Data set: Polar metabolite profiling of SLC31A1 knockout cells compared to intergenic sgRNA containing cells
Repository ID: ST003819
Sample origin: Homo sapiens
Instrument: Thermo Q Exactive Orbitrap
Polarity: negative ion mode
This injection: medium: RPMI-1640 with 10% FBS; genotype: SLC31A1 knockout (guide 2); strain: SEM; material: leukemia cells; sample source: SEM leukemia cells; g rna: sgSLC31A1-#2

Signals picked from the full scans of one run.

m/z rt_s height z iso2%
306.971 275 4.3e6 - -
394.944 276 1.5e7 - -
151.981 276 9.1e6 - -
154.996 276 3.8e6 - -
189.979 276 2.8e6 - -
151.994 276 2.4e6 - -
140.982 277 1.8e7 - -
274.980 277 1.0e7 - -
106.996 277 6.1e6 - -
258.098 277 3.3e6 - -
153.946 277 2.0e6 - -
126.986 277 1.8e6 - -
87.885 278 2.2e7 - -
88.106 278 2.6e6 - -
198.986 278 1.6e6 - -
171.015 279 8.0e6 - -
235.977 279 3.5e6 - -
178.987 279 2.7e6 - -
202.014 279 1.9e6 - -
353.974 279 1.8e6 - -
229.974 279 1.8e6 - -
790.880 279 1.8e6 - -
218.974 279 1.7e6 - -
230.982 280 1.2e7 - -
171.988 280 7.6e6 - -
138.942 280 1.5e6 - -
259.970 281 3.5e6 - -
306.844 281 1.9e6 - -
395.176 283 7.4e6 - -
214.987 283 5.5e6 - -
139.030 283 1.9e6 - -
351.979 284 2.1e7 - -
106.996 284 6.2e6 - -
394.750 284 4.3e6 - -
198.002 284 4.3e6 - -
94.996 284 4.1e6 - -
205.974 284 4.0e6 - -
208.974 284 2.7e6 - -
231.982 285 2.3e7 - -
213.992 285 1.9e7 - -
201.992 285 1.2e7 - -
301.011 285 8.3e6 - -
174.002 285 5.0e6 - -
138.980 285 3.2e6 - -
141.985 285 2.6e6 - -
215.987 285 2.4e6 - -
169.992 286 1.3e8 - -
122.991 286 4.9e7 - -
139.989 286 2.9e7 - -
87.885 286 2.5e7 - -
257.995 286 2.2e7 - -
212.984 286 9.0e6 - -
275.972 286 6.4e6 - -
228.997 286 4.1e6 - -
155.976 286 3.3e6 - -
156.001 286 2.1e6 - -
257.963 287 9.4e6 - -
394.761 287 5.5e6 - -
305.978 287 2.0e6 - -
197.977 287 2.0e6 - -
110.991 288 7.6e7 - -
812.923 288 2.7e6 - -
197.481 288 2.7e6 - -
172.019 288 2.0e6 - -
229.987 289 2.4e8 - -
257.992 289 1.7e7 - -
217.986 289 1.6e7 - -
309.984 289 1.0e7 - -
170.995 289 9.6e6 - -
277.996 289 5.1e6 - -
260.968 289 3.8e6 - -
228.008 289 2.4e6 - -
261.989 289 2.1e6 - -
200.983 289 1.9e6 - -
138.942 289 1.8e6 - -
197.987 291 1.3e8 - -
231.990 291 3.1e7 - -
200.018 291 3.0e7 - -
87.997 291 9.0e6 - -
262.988 291 6.0e6 - -
234.985 291 4.3e6 - -
225.997 291 4.3e6 - -
123.994 291 4.1e6 - -
214.995 292 3.4e6 - -
147.015 292 2.7e6 - -
154.003 293 2.9e6 - -
198.014 293 2.1e6 - -
350.964 294 2.1e6 - -
259.977 295 2.8e8 - -
227.005 295 2.0e7 - -
153.992 295 9.3e6 - -
153.993 295 8.9e6 - -
257.873 295 8.6e6 - -
154.985 295 7.8e6 - -
234.969 295 4.7e6 - -
168.045 295 3.6e6 - -
352.981 295 3.3e6 - -
124.987 295 3.2e6 - -
192.979 295 2.4e6 - -
306.844 295 2.3e6 - -
213.987 295 2.3e6 - -
76.748 295 1.9e6 - -
201.006 295 1.5e6 - -
259.984 296 3.4e8 - -
273.976 296 6.6e7 - -
244.973 296 1.2e7 - -
123.999 296 1.0e7 - -
258.000 296 8.5e6 - -
261.974 296 6.7e6 - -
154.996 296 4.0e6 - -
258.007 296 3.6e6 - -
243.990 296 2.7e6 - -
230.995 296 1.6e6 - -
168.984 298 1.7e7 - -
257.959 298 4.5e6 - -
204.979 299 9.9e6 - -
203.995 299 9.2e6 - -
228.978 299 9.2e6 - -
226.009 299 5.2e6 - -
188.984 299 4.9e6 - -
232.993 299 4.6e6 - -
184.023 299 4.1e6 - -
241.974 299 3.2e6 - -
88.108 299 2.7e6 - -
201.996 299 1.9e6 - -
177.002 299 1.8e6 - -
257.981 300 3.2e9 1 -
138.986 300 4.2e8 1 -
110.991 300 7.6e7 1 6
303.974 300 5.6e7 - -
242.982 300 2.1e7 - -
352.971 300 1.3e7 - -
87.884 300 9.2e6 - -
215.995 300 7.8e6 - -
162.002 300 7.1e6 - -
305.970 300 5.6e6 - -
152.989 301 1.6e8 - -
350.975 301 1.3e8 - -
205.987 301 3.2e7 1 12
87.885 301 2.9e7 - -
395.000 301 8.3e6 - -
218.975 301 2.0e6 - -
232.974 302 3.7e7 - -
260.987 302 2.7e7 - -
245.981 302 2.2e7 - -
124.994 302 1.2e7 - -
258.093 302 9.1e6 - -
189.992 302 8.7e6 - -
174.984 302 4.9e6 - -
247.977 302 2.7e6 - -
217.982 302 2.0e6 - -
140.051 302 1.6e6 - -
261.981 303 2.6e7 - -
151.981 303 9.2e6 - -
394.930 303 8.5e6 - -
199.982 303 7.6e6 - -
258.004 303 6.2e6 - -
258.088 303 6.0e6 - -
177.979 303 5.4e6 - -
395.007 303 4.9e6 - -
258.098 303 3.9e6 - -
82.996 303 3.8e6 - -
153.946 303 1.7e6 - -
78.906 303 1.7e6 - -
260.992 304 5.4e7 - -
175.010 304 7.2e6 - -
178.987 304 2.3e6 - -
244.007 304 2.0e6 - -
618.957 304 2.0e6 - -
394.965 306 3.2e9 1 -
308.981 306 7.5e7 - -
306.967 306 7.3e6 - -
395.168 306 7.2e6 - -
194.011 306 2.2e6 - -
196.979 307 1.7e7 - -
172.023 307 1.2e7 - -
198.990 307 1.1e7 - -
308.990 307 1.1e7 - -
394.757 307 6.6e6 - -
256.974 307 4.9e6 - -
352.981 307 3.0e6 - -
152.984 307 3.0e6 - -
243.984 307 2.9e6 - -
154.985 308 8.7e6 - -
277.990 308 6.8e6 - -
123.994 308 3.8e6 - -
173.007 308 3.4e6 - -
110.991 309 7.6e7 - -
138.020 309 3.2e7 - -
106.996 309 6.9e6 - -
201.021 309 5.1e6 - -
139.985 309 4.5e6 - -
176.984 309 3.1e6 - -
138.968 309 2.4e6 - -
230.990 310 2.9e7 - -
140.982 310 2.0e7 1 -
261.996 310 7.5e6 - -
212.018 310 3.2e6 - -
246.985 310 3.0e6 - -
154.048 310 2.3e6 - -
